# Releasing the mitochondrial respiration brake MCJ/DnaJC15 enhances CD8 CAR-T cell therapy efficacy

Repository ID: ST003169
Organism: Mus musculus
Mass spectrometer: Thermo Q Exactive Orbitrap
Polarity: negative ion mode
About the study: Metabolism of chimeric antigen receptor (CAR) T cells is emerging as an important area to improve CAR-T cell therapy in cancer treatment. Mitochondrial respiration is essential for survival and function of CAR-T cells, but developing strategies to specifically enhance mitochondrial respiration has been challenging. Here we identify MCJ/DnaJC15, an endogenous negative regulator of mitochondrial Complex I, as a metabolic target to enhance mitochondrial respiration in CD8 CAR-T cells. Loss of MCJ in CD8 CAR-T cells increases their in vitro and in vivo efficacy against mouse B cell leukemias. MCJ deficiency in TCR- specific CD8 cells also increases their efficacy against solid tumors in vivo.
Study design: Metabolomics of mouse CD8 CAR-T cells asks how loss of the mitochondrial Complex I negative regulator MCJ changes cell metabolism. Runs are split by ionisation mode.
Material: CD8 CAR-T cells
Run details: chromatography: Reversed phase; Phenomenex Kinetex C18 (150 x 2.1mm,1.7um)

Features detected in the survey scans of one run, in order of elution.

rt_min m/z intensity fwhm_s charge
3.34 78.919 4.1e5 9 -
3.34 201.906 1.3e5 22 -
3.34 595.542 5.7e4 8 -
3.34 585.360 5.0e4 8 -
3.35 80.917 3.9e5 5 -
3.35 446.242 6.4e4 13 -
3.36 512.290 5.6e4 12 -
3.36 83.025 1.9e5 1 -
3.36 139.007 5.3e4 17 -
3.37 488.271 6.1e4 7 -
3.37 299.149 5.0e4 5 -
3.37 241.108 5.9e4 12 -
3.37 112.986 5.3e5 1 -
3.37 231.064 6.6e4 2 -
3.38 207.106 1.5e5 5 -
3.38 117.933 9.7e4 2 -
3.38 257.846 5.1e4 9 -
3.39 137.987 6.1e4 15 -
3.39 234.820 5.9e4 24 -
3.39 365.279 8.1e4 3 -
3.39 651.476 7.4e4 15 -
3.39 780.518 5.7e4 4 -
3.39 521.387 5.5e4 12 -
3.39 343.267 5.2e4 6 -
3.39 183.103 5.1e4 12 -
3.40 218.852 1.1e5 15 -
3.40 121.944 6.2e4 21 -
3.40 545.238 5.4e4 10 -
3.41 135.895 6.2e5 10 -
3.41 161.914 5.6e5 16 -
3.41 141.019 6.5e4 8 -
3.41 112.986 5.9e5 4 -
3.41 97.328 8.3e4 3 -
3.42 571.325 1.5e5 7 -
3.42 365.280 8.0e4 3 -
3.42 156.945 2.4e5 41 -
3.42 536.407 6.8e4 6 -
3.42 704.569 6.6e4 4 -
3.43 398.258 5.5e4 5 -
3.43 159.939 5.5e5 10 -
3.43 80.917 4.0e5 1 -
3.44 465.307 5.9e4 5 -
3.44 171.067 2.4e5 1 -
3.45 207.106 8.9e4 2 -
3.45 79.957 5.2e4 5 -
3.45 112.986 5.2e5 1 -
3.45 159.939 4.8e5 1 -
3.45 80.917 3.9e5 3 -
3.45 214.859 1.9e5 28 -
3.45 142.981 6.1e4 10 -
3.45 539.390 6.0e4 8 -
3.46 160.911 1.1e5 46 -
3.46 389.296 1.1e5 4 -
3.46 369.268 8.1e4 2 -
3.46 269.249 5.3e5 4 1
3.46 599.544 1.2e5 5 -
3.47 126.965 5.5e5 7 -
3.47 207.106 1.1e5 6 -
3.48 369.268 7.7e4 3 -
3.48 600.547 4.9e4 5 -
3.48 164.035 5.3e4 22 -
3.49 135.895 6.2e5 8 -
3.49 112.986 5.8e5 2 -
3.49 160.937 1.6e5 34 -
3.49 159.942 1.1e5 20 -
3.49 177.913 5.7e4 24 -
3.49 135.971 3.9e5 22 -
3.49 134.897 8.6e4 2 -
3.49 446.170 5.8e4 10 -
3.49 275.072 5.7e4 6 -
3.49 680.478 5.1e4 8 -
3.50 78.919 3.8e5 9 -
3.50 158.912 1.3e5 7 -
3.50 80.917 3.9e5 1 -
3.50 82.972 6.3e4 20 -
3.50 117.932 1.1e5 4 -
3.51 256.846 1.5e5 26 -
3.51 369.269 1.1e5 4 -
3.51 313.079 6.6e4 15 -
3.51 75.009 5.2e4 5 -
3.51 259.119 5.1e4 1 -
3.52 112.986 5.2e5 4 -
3.52 80.917 3.4e5 1 -
3.52 461.349 5.6e4 2 -
3.53 132.900 3.3e5 30 -
3.53 365.279 8.5e4 2 -
3.53 126.965 6.2e5 81 -
3.53 793.168 1.7e5 8 -
3.53 794.168 1.6e5 7 -
3.53 295.264 9.1e4 5 -
3.53 194.906 7.3e4 14 -
3.54 180.034 2.3e5 11 -
3.54 120.032 1.9e5 159 -
3.54 795.166 1.7e5 6 1
3.54 165.041 1.5e5 8 -
3.54 399.948 1.5e5 12 -
3.54 162.914 8.7e4 19 -
3.54 215.033 6.8e4 17 -
3.54 159.939 5.2e5 5 -
3.54 80.917 4.3e5 5 -
